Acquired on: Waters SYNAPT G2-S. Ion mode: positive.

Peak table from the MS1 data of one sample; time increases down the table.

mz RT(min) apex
1009.263 8.17 4.9e2
489.629 8.18 5.6e2
136.062 8.18 5.5e2
769.124 8.18 4.8e2
517.171 8.18 4.6e2
462.116 8.19 5.0e2
1060.330 8.19 4.0e2
1062.343 8.19 3.2e2
558.646 8.19 5.9e2
922.220 8.20 6.2e2
410.025 8.20 3.4e2
285.163 8.20 5.7e2
539.157 8.20 5.6e2
183.195 8.20 4.0e2
522.164 8.24 3.1e2
136.062 8.25 4.5e2
517.176 8.25 5.9e2
1079.342 8.26 5.4e2
399.217 8.27 3.1e2
522.162 8.28 3.5e2
894.230 8.29 6.3e2
529.660 8.31 4.3e2
136.062 8.31 3.5e2
399.219 8.35 5.9e2
540.173 8.36 3.4e2
184.170 8.38 4.6e2
531.169 8.39 5.9e2
183.195 8.39 4.8e2
529.658 8.40 4.9e2
124.025 8.40 4.9e2
1044.327 8.41 5.6e2
140.002 8.41 4.8e2
461.614 8.42 5.7e2
538.660 8.43 4.5e2
124.025 8.46 5.8e2
210.185 8.54 4.9e2
530.668 8.57 5.3e2
183.194 8.58 4.6e2
1078.328 8.60 4.0e2
384.564 8.62 5.5e2
523.671 8.65 5.3e2
461.304 8.67 5.7e2
280.099 8.67 5.0e2
610.203 8.67 4.9e2
435.267 8.68 5.0e2
124.025 8.72 3.3e2
140.003 8.75 5.4e2
385.238 8.76 5.0e2
521.661 8.77 5.4e2
529.658 8.80 4.7e2
769.124 8.82 6.0e2
482.131 8.83 5.8e2
1064.346 8.83 5.9e2
531.673 8.85 6.2e2
923.262 8.87 6.2e2
136.062 8.89 6.0e2
537.334 8.89 5.3e2
1064.349 8.92 5.6e2
140.002 8.97 4.5e2
769.125 8.99 4.7e2
459.289 9.03 6.3e2
435.269 9.05 5.0e2
556.686 9.08 5.3e2
140.003 9.10 5.2e2
633.296 9.12 4.8e2
1042.308 9.14 6.2e2
429.040 9.15 4.2e2
922.258 9.16 4.0e2
337.246 9.17 5.0e2
461.631 9.18 4.8e2
383.223 9.19 6.1e2
769.124 9.21 5.2e2
625.356 9.21 4.9e2
552.649 9.22 5.9e2
429.040 9.24 5.2e2
1063.338 9.24 4.5e2
1028.346 9.25 4.4e2
1016.528 9.30 4.9e2
556.688 9.35 5.3e2
516.175 9.37 5.0e2
140.002 9.38 4.2e2
1030.348 9.40 5.9e2
534.161 9.46 3.4e2
1050.318 9.47 5.6e2
1082.288 9.47 4.5e2
526.164 9.47 4.1e2
944.240 9.47 5.0e2
1106.304 9.47 4.1e2
261.222 9.48 4.9e2
459.288 9.49 3.1e2
525.662 9.50 5.7e2
1047.337 9.53 6.0e2
1059.347 9.55 5.8e2
159.058 9.56 5.7e2
341.092 9.56 5.4e2
522.346 9.56 5.3e2
524.171 9.56 5.2e2
1026.322 9.56 5.6e2
675.307 9.56 4.9e2
140.002 9.57 4.9e2
